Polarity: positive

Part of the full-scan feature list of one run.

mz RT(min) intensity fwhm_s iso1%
158.961 2.76 8.3e1 56 -
404.145 2.78 7.2e1 4 -
219.051 2.87 1.2e2 3 -
474.171 2.93 3.6e2 2 23
319.137 2.93 1.2e2 3 -
501.122 3.06 7.9e1 3 -
448.191 3.15 3.9e2 3 24
189.072 3.20 1.1e2 3 -
205.096 3.20 2.4e2 4 16
188.068 3.21 4.5e2 4 -
561.241 3.26 8.8e1 3 -
231.171 3.36 1.0e2 3 -
158.961 3.49 8.5e1 35 -
611.153 3.51 6.3e1 3 -
158.960 3.57 7.2e1 4 -
438.181 3.58 7.6e1 4 -
693.070 3.59 8.6e1 4 -
613.129 3.60 1.1e2 3 34
581.142 3.61 4.0e3 3 35
563.139 3.61 1.0e2 4 29
1161.286 3.61 8.9e1 3 -
449.102 3.67 8.2e1 4 25
158.961 3.70 8.9e1 16 -
408.176 3.77 1.0e2 3 -
595.161 3.78 1.3e2 2 -
582.149 3.80 3.8e3 3 33
1161.282 3.80 3.0e2 3 -
563.137 3.80 2.4e2 3 26
1215.208 3.80 1.4e2 3 56
608.095 3.80 8.3e1 3 60
1163.297 3.80 7.5e1 3 -
634.060 3.80 6.9e1 5 -
580.138 3.81 2.5e2 4 -
603.129 3.81 2.2e2 7 35
613.139 3.81 2.1e2 4 28
1741.429 3.81 2.1e2 3 82
579.132 3.81 1.4e2 3 -
1183.279 3.81 1.2e2 3 49
406.163 3.81 7.5e1 9 -
597.143 3.81 6.8e1 3 -
635.071 3.81 6.6e1 5 -
408.178 3.86 1.2e2 4 -
581.141 3.86 4.1e3 4 -
245.184 3.86 9.3e1 2 -
565.147 3.89 3.7e3 3 35
547.139 3.89 1.2e2 3 -
233.083 3.91 6.7e1 2 -
1221.301 3.92 9.8e1 3 -
612.161 3.93 2.8e3 3 30
449.104 3.93 2.3e2 3 31
633.138 3.93 2.1e2 4 -
610.147 3.93 2.0e2 4 -
664.069 3.93 1.7e2 4 -
643.145 3.93 1.5e2 3 27
665.078 3.93 1.5e2 3 29
1274.223 3.93 9.4e1 2 96
727.207 3.97 1.2e2 3 36
595.161 4.01 1.5e2 3 -
337.053 4.01 7.8e1 5 22
652.807 4.03 6.4e1 4 -
587.133 4.06 2.6e2 5 31
1182.214 4.06 1.4e2 2 91
245.185 4.06 8.8e1 3 -
592.109 4.06 6.8e1 3 48
566.152 4.07 4.2e3 3 34
547.141 4.07 4.2e2 3 30
1694.444 4.07 1.9e2 2 -
1151.282 4.07 1.4e2 3 79
956.129 4.08 1.0e2 3 -
567.841 4.08 1.0e2 3 -
340.071 4.09 5.4e2 3 21
437.987 4.09 9.5e1 3 30
731.054 4.09 8.4e1 3 -
434.015 4.09 6.7e1 4 -
611.157 4.10 1.4e2 4 28
449.099 4.12 1.8e3 3 28
471.086 4.12 7.2e1 3 -
448.101 4.14 6.5e1 5 -
565.145 4.16 4.2e3 4 39
547.141 4.16 1.7e2 4 31
587.134 4.17 1.8e2 5 29
236.179 4.26 3.1e2 4 -
1242.224 4.28 1.0e2 4 104
596.166 4.29 2.7e3 3 31
617.146 4.29 2.6e2 5 -
648.071 4.29 1.8e2 3 -
1211.302 4.29 9.2e1 2 62
434.116 4.29 7.4e1 3 -
649.079 4.30 1.3e2 4 34
480.219 4.34 3.8e2 3 28
757.193 4.39 3.2e3 3 39
565.149 4.39 1.6e2 2 -
809.184 4.41 7.8e1 4 -
787.205 4.42 4.2e3 3 40
626.177 4.42 2.9e3 3 29
482.234 4.42 3.2e2 3 25
647.151 4.42 1.8e2 4 41
678.087 4.42 1.7e2 4 66
463.120 4.42 1.6e2 3 -
678.082 4.43 1.6e2 4 -
